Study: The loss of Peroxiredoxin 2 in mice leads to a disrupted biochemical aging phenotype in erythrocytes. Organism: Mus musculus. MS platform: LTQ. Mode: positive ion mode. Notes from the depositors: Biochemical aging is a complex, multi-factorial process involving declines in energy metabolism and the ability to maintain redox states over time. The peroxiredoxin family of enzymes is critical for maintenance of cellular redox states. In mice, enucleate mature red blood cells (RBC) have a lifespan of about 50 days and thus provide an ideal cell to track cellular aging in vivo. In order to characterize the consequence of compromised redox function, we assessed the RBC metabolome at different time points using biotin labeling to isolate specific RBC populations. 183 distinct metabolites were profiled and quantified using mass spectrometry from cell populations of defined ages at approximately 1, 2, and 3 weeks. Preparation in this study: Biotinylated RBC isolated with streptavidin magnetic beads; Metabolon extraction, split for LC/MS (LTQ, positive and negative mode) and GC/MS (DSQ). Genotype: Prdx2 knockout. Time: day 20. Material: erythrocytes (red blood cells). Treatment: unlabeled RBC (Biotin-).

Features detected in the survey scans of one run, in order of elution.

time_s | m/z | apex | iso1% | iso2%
306 | 415.3 | 7.3e4 | - | -
306 | 830.7 | 6.7e4 | - | -
306 | 460.2 | 5.7e4 | - | -
306 | 447.2 | 5.4e4 | - | -
306 | 227.1 | 3.9e4 | - | -
306 | 517.2 | 3.1e4 | - | -
306 | 523.2 | 3.1e4 | - | -
306 | 832.7 | 1.8e4 | - | -
306 | 443.3 | 1.6e4 | - | -
306 | 516.1 | 1.6e4 | - | -
306 | 596.3 | 1.4e4 | - | -
306 | 487.4 | 1.3e4 | - | -
306 | 615.6 | 1.3e4 | - | -
306 | 563.5 | 5.9e4 | 49 | -
306 | 455.0 | 5.8e4 | - | -
306 | 619.5 | 5.4e4 | 39 | -
306 | 822.6 | 5.3e4 | - | -
306 | 104.2 | 4.6e4 | - | -
306 | 575.3 | 4.2e4 | 47 | -
306 | 461.3 | 4.0e4 | 38 | -
306 | 838.5 | 3.9e4 | - | -
306 | 450.2 | 3.6e4 | - | -
306 | 856.0 | 3.1e4 | - | -
306 | 830.0 | 3.1e4 | - | -
306 | 591.4 | 2.6e4 | - | -
306 | 282.2 | 2.3e4 | - | -
306 | 451.2 | 2.2e4 | - | -
306 | 782.3 | 2.2e4 | - | -
306 | 771.7 | 2.1e4 | - | -
306 | 712.6 | 2.1e4 | - | -
306 | 709.5 | 2.1e4 | 41 | -
306 | 614.2 | 2.0e4 | - | -
306 | 132.2 | 2.0e4 | - | -
306 | 736.2 | 1.9e4 | - | -
306 | 798.0 | 1.8e4 | - | -
306 | 593.6 | 1.7e4 | - | -
306 | 501.1 | 1.7e4 | - | -
306 | 580.4 | 1.7e4 | - | -
306 | 730.1 | 1.5e4 | - | -
306 | 725.6 | 1.5e4 | - | -
306 | 581.4 | 1.4e4 | - | -
306 | 741.5 | 1.4e4 | - | -
306 | 728.9 | 1.3e4 | - | -
306 | 627.4 | 1.3e4 | - | -
306 | 536.3 | 1.2e4 | - | -
307 | 273.2 | 6.9e4 | - | -
307 | 346.2 | 3.8e4 | - | -
307 | 558.3 | 3.3e4 | - | -
307 | 734.3 | 2.6e4 | - | -
307 | 463.5 | 2.6e4 | - | -
307 | 799.6 | 2.5e4 | - | -
307 | 703.2 | 2.0e4 | - | -
307 | 800.2 | 1.5e4 | - | -
307 | 540.2 | 1.4e4 | - | -
307 | 738.3 | 1.4e4 | - | -
307 | 422.2 | 8.0e4 | - | -
307 | 421.1 | 7.8e4 | - | -
307 | 399.2 | 7.4e4 | - | -
307 | 423.3 | 7.3e4 | - | -
307 | 704.3 | 3.3e4 | - | -
307 | 459.2 | 3.1e4 | - | -
307 | 458.1 | 2.4e4 | - | -
307 | 404.4 | 2.4e4 | - | -
307 | 470.2 | 2.3e4 | - | -
307 | 768.5 | 1.1e4 | - | -
307 | 440.3 | 7.1e4 | - | -
307 | 310.2 | 4.2e4 | - | -
308 | 841.3 | 4.4e4 | - | -
308 | 452.4 | 3.6e4 | - | -
308 | 838.0 | 2.5e4 | - | -
308 | 751.7 | 2.1e4 | 61 | -
308 | 666.2 | 2.0e4 | - | -
308 | 648.6 | 2.0e4 | - | -
308 | 511.9 | 8.6e4 | - | -
308 | 684.3 | 6.4e4 | - | -
308 | 477.7 | 5.9e4 | - | -
308 | 533.2 | 5.7e4 | - | -
308 | 547.4 | 5.4e4 | - | -
308 | 822.6 | 5.2e4 | - | -
308 | 453.4 | 5.2e4 | - | -
308 | 524.0 | 4.8e4 | - | -
308 | 807.3 | 4.3e4 | - | -
308 | 336.4 | 3.8e4 | - | -
308 | 778.5 | 3.4e4 | - | -
308 | 495.1 | 3.3e4 | - | -
308 | 554.3 | 3.3e4 | - | -
308 | 599.9 | 3.3e4 | - | -
308 | 374.4 | 3.2e4 | - | -
308 | 407.4 | 3.2e4 | - | -
308 | 664.5 | 3.0e4 | - | -
308 | 837.1 | 2.8e4 | - | -
308 | 517.3 | 2.7e4 | - | -
308 | 680.6 | 2.7e4 | - | -
308 | 569.4 | 2.4e4 | - | -
308 | 552.7 | 2.4e4 | - | -
308 | 370.3 | 2.4e4 | - | -
308 | 654.1 | 2.4e4 | - | -
308 | 519.2 | 2.3e4 | - | -
308 | 618.5 | 2.1e4 | - | -
308 | 593.2 | 1.9e4 | - | -
308 | 602.5 | 1.8e4 | - | -
308 | 508.5 | 1.8e4 | - | -
308 | 622.6 | 1.7e4 | - | -
308 | 386.5 | 1.7e4 | - | -
308 | 572.0 | 1.6e4 | - | -
308 | 904.8 | 1.6e4 | - | -
308 | 494.0 | 1.4e4 | - | -
308 | 624.7 | 1.2e4 | - | -
309 | 367.3 | 8.6e4 | - | -
309 | 306.1 | 7.4e4 | - | -
309 | 435.9 | 7.2e4 | - | -
309 | 748.4 | 6.0e4 | 63 | -
309 | 258.0 | 4.8e4 | - | -
309 | 311.3 | 4.7e4 | - | -
309 | 858.9 | 4.5e4 | 60 | -
309 | 307.1 | 4.4e4 | - | -
309 | 271.3 | 4.0e4 | - | -
309 | 305.2 | 3.5e4 | - | -
309 | 334.2 | 3.5e4 | - | -
309 | 750.4 | 3.4e4 | - | -
309 | 658.4 | 2.8e4 | 55 | -
309 | 656.2 | 2.8e4 | - | -
309 | 378.2 | 2.8e4 | - | -
309 | 662.1 | 2.6e4 | - | -
309 | 610.3 | 2.5e4 | - | -
309 | 465.1 | 2.3e4 | - | -
309 | 566.2 | 1.9e4 | - | -
309 | 466.3 | 1.9e4 | - | -
309 | 760.0 | 1.8e4 | - | -
309 | 464.3 | 1.7e4 | - | -
309 | 717.2 | 1.7e4 | - | -
309 | 624.0 | 1.6e4 | - | -
309 | 828.5 | 9.0e4 | 56 | -
309 | 810.0 | 7.6e4 | - | -
309 | 823.8 | 7.4e4 | - | -
309 | 387.3 | 7.2e4 | - | -
309 | 718.4 | 5.6e4 | 61 | -
309 | 316.2 | 4.9e4 | - | -
309 | 322.2 | 4.6e4 | - | -
309 | 840.5 | 4.6e4 | - | -
309 | 388.3 | 4.5e4 | - | -
309 | 489.4 | 4.2e4 | 43 | -
309 | 315.3 | 4.1e4 | - | -
309 | 333.2 | 4.0e4 | - | -
309 | 570.4 | 3.5e4 | - | -
309 | 526.2 | 3.3e4 | - | -
309 | 781.3 | 3.1e4 | - | -
309 | 484.1 | 3.0e4 | - | -
309 | 848.0 | 2.9e4 | - | -
309 | 314.2 | 2.9e4 | - | -
309 | 481.2 | 2.9e4 | - | -
309 | 853.8 | 2.7e4 | - | -
309 | 672.2 | 2.6e4 | - | -
309 | 736.6 | 2.6e4 | - | -
309 | 820.6 | 2.3e4 | - | -
309 | 818.3 | 2.3e4 | - | -
309 | 520.2 | 1.9e4 | - | -
309 | 710.7 | 1.7e4 | - | -
309 | 467.3 | 1.7e4 | - | -
309 | 597.9 | 1.6e4 | - | -
309 | 585.2 | 1.4e4 | - | -
309 | 833.5 | 1.4e4 | - | -
309 | 589.2 | 1.2e4 | - | -
309 | 319.3 | 7.2e4 | - | -
309 | 696.2 | 7.0e4 | - | -
309 | 320.1 | 6.6e4 | - | -
309 | 677.3 | 5.7e4 | - | -
309 | 528.2 | 5.1e4 | - | -
309 | 328.2 | 5.1e4 | - | -
309 | 364.2 | 4.6e4 | - | -
309 | 259.2 | 4.5e4 | - | -
309 | 288.1 | 4.0e4 | - | -
309 | 672.6 | 3.9e4 | - | -
309 | 321.3 | 3.7e4 | - | -
309 | 351.3 | 3.4e4 | - | -
309 | 382.3 | 3.3e4 | - | -
309 | 479.0 | 3.3e4 | - | -
309 | 238.1 | 2.3e4 | - | -
309 | 779.3 | 1.6e4 | - | -
309 | 565.5 | 1.5e4 | - | -
309 | 628.5 | 1.4e4 | - | -
310 | 784.4 | 9.2e4 | 56 | -
310 | 700.3 | 8.8e4 | - | -
310 | 701.1 | 7.0e4 | 61 | -
310 | 676.6 | 6.9e4 | 35 | -
310 | 504.5 | 5.8e4 | - | -
310 | 292.1 | 5.0e4 | - | -
310 | 586.2 | 4.3e4 | - | -
310 | 535.1 | 3.7e4 | - | -
310 | 621.6 | 3.7e4 | - | -
310 | 695.7 | 3.3e4 | - | -
310 | 541.1 | 3.2e4 | - | -
310 | 365.2 | 2.6e4 | - | -
310 | 815.9 | 2.2e4 | - | -
310 | 549.6 | 2.0e4 | - | -
310 | 853.3 | 1.6e4 | - | -
310 | 639.1 | 1.4e4 | - | -
310 | 615.3 | 1.4e4 | - | -
310 | 243.2 | 7.4e4 | - | -
310 | 754.3 | 5.8e4 | - | -
310 | 744.4 | 5.3e4 | - | -
310 | 755.5 | 5.2e4 | - | -
310 | 331.2 | 4.8e4 | - | -
310 | 468.3 | 4.7e4 | - | -
310 | 275.0 | 4.1e4 | - | -
310 | 509.3 | 2.8e4 | - | -
310 | 742.3 | 2.5e4 | - | -
310 | 634.4 | 2.3e4 | - | -
310 | 398.1 | 5.7e4 | - | -
310 | 903.6 | 4.8e4 | - | -
310 | 350.2 | 3.5e4 | - | -
310 | 674.1 | 2.4e4 | - | -
310 | 462.4 | 2.1e4 | - | -
310 | 790.1 | 2.0e4 | - | -
310 | 886.9 | 1.8e4 | - | -
311 | 368.3 | 7.5e4 | - | -
311 | 207.1 | 6.2e4 | - | -
311 | 477.3 | 7.9e4 | - | -
311 | 676.0 | 5.1e4 | - | -
311 | 906.1 | 2.1e4 | - | -
311 | 721.4 | 1.8e4 | - | -
311 | 689.3 | 1.3e4 | - | -
312 | 466.0 | 5.8e4 | - | -
312 | 666.7 | 5.3e4 | - | -
312 | 663.9 | 5.1e4 | - | -
312 | 457.2 | 3.8e4 | - | -
312 | 486.3 | 2.5e4 | - | -
312 | 460.2 | 2.3e4 | - | -
312 | 487.1 | 2.2e4 | - | -
312 | 695.4 | 1.1e4 | - | -
312 | 768.4 | 8.6e4 | 44 | -
312 | 340.3 | 7.9e4 | - | -
312 | 836.5 | 7.5e4 | - | -
312 | 766.4 | 7.2e4 | - | -
312 | 644.4 | 7.1e4 | - | -
312 | 363.2 | 6.5e4 | - | -
312 | 342.0 | 5.8e4 | - | -
312 | 456.0 | 5.3e4 | - | -
312 | 744.3 | 4.8e4 | - | -
312 | 463.7 | 4.7e4 | - | -
312 | 364.2 | 4.0e4 | - | -
312 | 819.6 | 3.7e4 | - | -
312 | 802.3 | 3.4e4 | - | -
312 | 738.3 | 3.2e4 | - | -
312 | 757.4 | 3.1e4 | - | -
312 | 690.0 | 3.0e4 | - | -
312 | 577.3 | 2.9e4 | - | -
312 | 612.1 | 2.7e4 | - | -
312 | 507.4 | 2.6e4 | - | -
312 | 716.4 | 2.4e4 | - | -
312 | 518.2 | 2.0e4 | - | -
312 | 524.1 | 1.8e4 | - | -
312 | 560.5 | 1.3e4 | - | -
312 | 321.3 | 8.7e4 | - | -
312 | 780.3 | 8.3e4 | - | -
312 | 385.2 | 6.2e4 | - | -
312 | 800.4 | 3.7e4 | - | -
312 | 679.3 | 2.9e4 | - | -
312 | 801.7 | 2.8e4 | - | -
312 | 549.3 | 2.2e4 | - | -
312 | 742.0 | 2.1e4 | - | -
312 | 511.5 | 2.0e4 | - | -
312 | 600.4 | 1.8e4 | - | -
312 | 875.7 | 1.3e4 | - | -
312 | 599.3 | 1.2e4 | - | -
313 | 790.4 | 8.9e4 | 43 | -
313 | 320.2 | 8.3e4 | - | -
313 | 235.3 | 8.0e4 | - | -
313 | 195.1 | 6.2e4 | - | -
313 | 822.4 | 4.5e4 | 78 | -
313 | 294.2 | 3.4e4 | - | -
313 | 407.5 | 2.4e4 | - | -
313 | 263.4 | 1.9e4 | - | -
313 | 606.5 | 1.5e4 | - | -
313 | 487.7 | 1.5e4 | - | -
313 | 590.6 | 1.4e4 | - | -
313 | 681.1 | 1.3e4 | - | -
313 | 276.1 | 8.3e4 | - | -
313 | 277.2 | 4.2e4 | - | -
313 | 414.5 | 2.9e4 | - | -
313 | 674.5 | 2.8e4 | - | -
313 | 690.4 | 2.4e4 | - | -
313 | 772.6 | 2.0e4 | - | -
313 | 615.5 | 1.9e4 | - | -
313 | 264.1 | 1.6e4 | - | -
314 | 413.2 | 8.3e4 | - | -
314 | 826.8 | 7.5e4 | 38 | -
314 | 411.9 | 7.5e4 | - | -
314 | 806.5 | 7.5e4 | - | -
314 | 223.1 | 5.4e4 | - | -
314 | 808.8 | 3.4e4 | - | -
314 | 212.1 | 3.2e4 | - | -
314 | 879.9 | 2.5e4 | - | -
314 | 803.7 | 2.4e4 | - | -
314 | 623.5 | 1.9e4 | - | -
314 | 366.4 | 7.2e4 | - | -
314 | 217.2 | 6.0e4 | - | -
314 | 502.2 | 5.2e4 | - | -
314 | 228.3 | 4.6e4 | - | -
314 | 662.2 | 3.8e4 | - | -
314 | 691.0 | 3.5e4 | - | -
314 | 218.1 | 3.2e4 | - | -
314 | 211.2 | 2.9e4 | - | -
314 | 249.2 | 2.5e4 | - | -
314 | 683.3 | 2.5e4 | - | -
314 | 602.5 | 2.4e4 | - | -
314 | 729.3 | 2.3e4 | - | -
314 | 237.1 | 2.3e4 | - | -
314 | 495.2 | 2.1e4 | - | -
314 | 358.1 | 7.3e4 | - | -
314 | 244.1 | 6.7e4 | - | -
314 | 242.4 | 6.3e4 | - | -
314 | 265.2 | 5.7e4 | - | -
314 | 371.3 | 3.5e4 | - | -
314 | 714.8 | 3.2e4 | - | -
314 | 533.5 | 2.7e4 | - | -
314 | 490.4 | 2.1e4 | - | -
314 | 526.1 | 1.8e4 | - | -
314 | 783.4 | 1.8e4 | - | -
314 | 451.4 | 1.7e4 | - | -
314 | 692.9 | 1.6e4 | - | -
314 | 682.4 | 1.6e4 | - | -
314 | 593.9 | 1.5e4 | - | -
314 | 622.4 | 1.1e4 | - | -
315 | 805.6 | 8.0e4 | - | -
315 | 365.2 | 7.1e4 | - | -
315 | 213.2 | 6.4e4 | - | -
315 | 796.4 | 4.3e4 | - | -
315 | 589.8 | 3.8e4 | - | -
315 | 372.3 | 3.8e4 | - | -
315 | 263.1 | 3.8e4 | - | -
315 | 709.0 | 3.1e4 | - | -
315 | 807.4 | 2.8e4 | - | -
315 | 232.1 | 2.8e4 | - | -
315 | 596.5 | 2.6e4 | - | -
315 | 635.3 | 1.8e4 | - | -
315 | 723.4 | 1.7e4 | - | -
315 | 509.0 | 1.4e4 | - | -
315 | 903.7 | 3.9e4 | - | -
315 | 750.0 | 3.0e4 | - | -
315 | 789.5 | 2.5e4 | - | -
315 | 601.4 | 2.2e4 | - | -
315 | 523.5 | 1.8e4 | - | -
315 | 254.2 | 1.8e4 | - | -
316 | 272.1 | 7.2e4 | - | -
316 | 572.2 | 5.1e4 | - | -
316 | 481.5 | 4.6e4 | - | -
316 | 276.0 | 4.3e4 | - | -
316 | 737.6 | 3.7e4 | - | -
316 | 798.6 | 2.4e4 | - | -
316 | 134.1 | 1.7e4 | - | -
316 | 286.2 | 6.0e4 | - | -
316 | 829.3 | 5.5e4 | - | -
316 | 255.2 | 4.7e4 | - | -
316 | 831.0 | 3.5e4 | - | -
316 | 531.4 | 1.8e4 | - | -
316 | 716.1 | 1.7e4 | - | -
316 | 540.6 | 1.2e4 | - | -
317 | 867.0 | 7.2e4 | 55 | -
317 | 788.4 | 5.4e4 | - | -
317 | 641.3 | 3.5e4 | - | -
317 | 510.3 | 3.3e4 | - | -
317 | 718.2 | 3.2e4 | - | -
317 | 787.5 | 3.2e4 | - | -
317 | 187.1 | 2.8e4 | - | -
317 | 406.4 | 2.6e4 | - | -
317 | 744.7 | 2.5e4 | - | -
317 | 498.2 | 2.3e4 | - | -
317 | 840.3 | 2.3e4 | - | -
317 | 492.2 | 2.2e4 | - | -
317 | 452.2 | 1.7e4 | - | -
317 | 481.9 | 9.2e4 | - | -
317 | 422.4 | 8.3e4 | - | -
317 | 436.7 | 8.1e4 | - | -
317 | 838.9 | 7.6e4 | - | -
317 | 833.6 | 6.3e4 | - | -
317 | 834.4 | 6.1e4 | - | -
317 | 688.3 | 5.8e4 | 70 | -
317 | 754.1 | 5.5e4 | - | -
317 | 751.4 | 5.3e4 | - | -
317 | 227.2 | 4.4e4 | - | -
317 | 903.9 | 4.0e4 | - | -
317 | 671.8 | 3.6e4 | 63 | -
317 | 519.2 | 3.5e4 | - | -
317 | 660.7 | 2.6e4 | - | -
317 | 832.5 | 2.4e4 | - | -
317 | 508.0 | 1.7e4 | - | -
317 | 877.7 | 1.6e4 | - | -
317 | 140.2 | 1.2e4 | - | -
317 | 273.1 | 9.1e4 | - | -
317 | 438.6 | 5.6e4 | - | -
317 | 296.0 | 5.5e4 | - | -
317 | 483.0 | 5.3e4 | - | -
317 | 429.2 | 3.4e4 | - | -
317 | 715.4 | 3.2e4 | - | -
317 | 542.1 | 2.9e4 | - | -
317 | 877.3 | 2.8e4 | - | -
317 | 476.2 | 2.6e4 | - | -
317 | 809.5 | 2.3e4 | - | -
317 | 667.4 | 2.1e4 | - | -
